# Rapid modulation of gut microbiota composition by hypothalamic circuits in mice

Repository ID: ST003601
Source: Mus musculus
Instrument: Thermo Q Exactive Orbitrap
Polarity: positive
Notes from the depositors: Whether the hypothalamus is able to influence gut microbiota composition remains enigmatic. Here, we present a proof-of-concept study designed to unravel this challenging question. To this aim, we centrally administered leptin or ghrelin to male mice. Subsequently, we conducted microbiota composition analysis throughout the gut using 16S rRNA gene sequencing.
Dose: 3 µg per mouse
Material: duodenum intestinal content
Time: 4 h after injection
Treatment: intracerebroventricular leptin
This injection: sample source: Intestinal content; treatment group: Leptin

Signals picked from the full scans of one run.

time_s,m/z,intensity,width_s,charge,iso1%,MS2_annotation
754,198.085,3.3e6,10,-,-,
757,76.039,1.2e7,19,-,-,
763,216.063,2.7e7,10,1,5,
763,104.071,2.6e6,32,-,-,C4H10NO2+
767,166.086,1.7e7,19,-,-,Phenylalanine; C9H11NO2 [M+H]+
767,95.060,6.7e6,16,-,-,C5H7N2+
767,90.091,5.7e6,103,-,-,
770,76.039,9.8e6,19,-,-,
770,74.060,4.4e6,13,1,4,
773,132.102,3.3e7,80,1,0,C6H14NO2+
776,90.055,2.8e7,51,-,-,
776,115.070,3.9e6,77,-,-,
779,303.145,6.8e6,13,1,14,
779,218.113,2.8e6,13,-,-,
799,114.066,9.0e7,285,1,5,C4H8N3O+
799,269.161,1.7e7,13,1,12,
802,81.045,1.8e7,22,-,-,
802,95.060,7.1e6,45,-,-,C5H7N2+
805,84.064,4.0e6,269,1,2,
808,258.110,6.2e8,13,1,9,Glycero-3-phosphocholine; C8H21NO6P [M]+
808,83.060,8.7e7,16,1,0,
808,515.213,3.8e7,13,1,16,C16H41N2O12P2+
808,280.092,1.4e7,19,1,8,
808,537.195,4.5e6,13,-,-,C16H40N2NaO12P2+
808,296.065,2.4e6,16,1,8,C8H20NO6P [M+K]+
818,83.060,8.0e7,29,-,-,
818,81.045,1.8e7,19,-,-,
821,132.102,2.0e7,103,-,-,C6H14NO2+
821,90.055,1.5e7,23,-,-,
821,166.086,1.0e7,74,-,-,Phenylalanine; C9H11NO2 [M+H]+
821,116.071,8.3e6,48,-,-,
821,151.061,4.2e6,61,-,-,C6H7N4O+
821,269.161,3.6e6,13,1,12,
831,104.107,8.3e6,13,-,-,C5H14NO+
831,132.077,7.7e6,13,1,4,
831,64.016,2.7e6,67,-,-,
831,162.112,2.4e6,13,1,7,C7H16NO3+
837,90.055,1.0e7,16,-,-,
837,193.082,2.2e6,13,-,-,C6H13N2O5+
840,151.061,4.8e6,39,-,-,C6H7N4O+
844,120.066,4.3e6,45,-,-,
853,90.091,6.2e6,71,-,-,C4H12NO+
853,74.060,2.8e6,16,1,3,
856,90.055,1.4e7,29,-,-,
860,95.060,5.9e6,19,-,-,C5H7N2+
866,287.117,2.8e6,13,-,-,C11H19N4O3S+
876,550.205,3.3e6,16,1,17,
879,184.073,2.9e8,19,1,5,C5H15NO4P+
879,83.060,7.6e7,51,-,-,
879,367.139,4.0e7,16,1,10,
879,206.055,5.1e6,22,1,6,
882,95.060,6.8e6,48,-,-,C5H7N2+
888,81.045,1.8e7,29,-,-,
892,90.055,1.3e7,19,-,-,
892,255.145,8.6e6,13,1,12,
895,322.187,2.3e6,16,1,17,
898,83.060,6.5e7,51,-,-,
898,203.150,5.6e6,13,1,8,C8H19N4O2+
904,90.091,5.4e6,26,-,-,C4H12NO+
908,132.102,2.0e7,32,-,-,C6H14NO2+
908,90.055,1.6e7,32,-,-,
908,116.071,5.5e6,32,-,-,
911,151.061,6.2e6,32,1,6,C6H7N4O+
911,137.046,2.6e6,38,-,-,
917,81.045,1.6e7,38,-,-,
917,288.203,3.9e6,32,1,12,
924,90.091,5.6e6,35,-,-,
924,319.140,3.2e6,16,1,15,C15H19N4O4+
930,292.202,2.5e6,13,1,17,C16H26N3O2+
933,260.197,5.2e6,16,1,12,H-Lys-Leu-OH; C12H25N3O3 [M+H]+
936,132.102,2.9e7,38,-,-,
936,116.071,1.6e7,22,1,6,
936,150.058,5.5e6,22,-,-,Methionine; C5H11NO2S [M+H]+
936,76.039,4.8e6,87,-,-,
936,151.061,4.3e6,29,-,-,C6H7N4O+
936,104.071,2.7e6,22,-,-,C4H10NO2+
936,137.046,2.3e6,32,-,-,
936,122.084,2.3e6,13,-,-,
943,90.055,2.5e7,13,-,-,
943,118.086,1.2e7,202,-,-,
946,81.045,1.5e7,64,-,-,C4H5N2+
949,255.145,2.8e6,13,1,10,
956,170.092,4.2e6,16,1,7,
959,260.197,3.4e6,13,1,12,C12H26N3O3+
959,156.076,2.3e6,19,-,-,histidine; C6H9N3O2 [M+H]+
962,90.055,1.5e7,32,-,-,
962,151.061,4.4e6,26,-,-,C6H7N4O+
962,259.086,3.9e6,13,1,8,C9H15N4O3S+
962,104.071,2.2e6,16,-,-,C4H10NO2+
969,156.077,1.3e8,13,1,7,
969,83.060,6.4e7,32,-,-,
969,165.088,1.9e7,10,-,-,
969,110.071,4.5e6,13,1,7,C5H8N3+
969,178.059,2.4e6,16,1,6,
975,95.060,5.6e6,13,-,-,C5H7N2+
978,83.060,5.8e7,13,-,-,
978,151.061,4.5e6,32,-,-,C6H7N4O+
985,83.060,3.0e7,13,-,-,
985,132.102,1.7e7,29,-,-,
985,116.071,4.5e6,29,-,-,
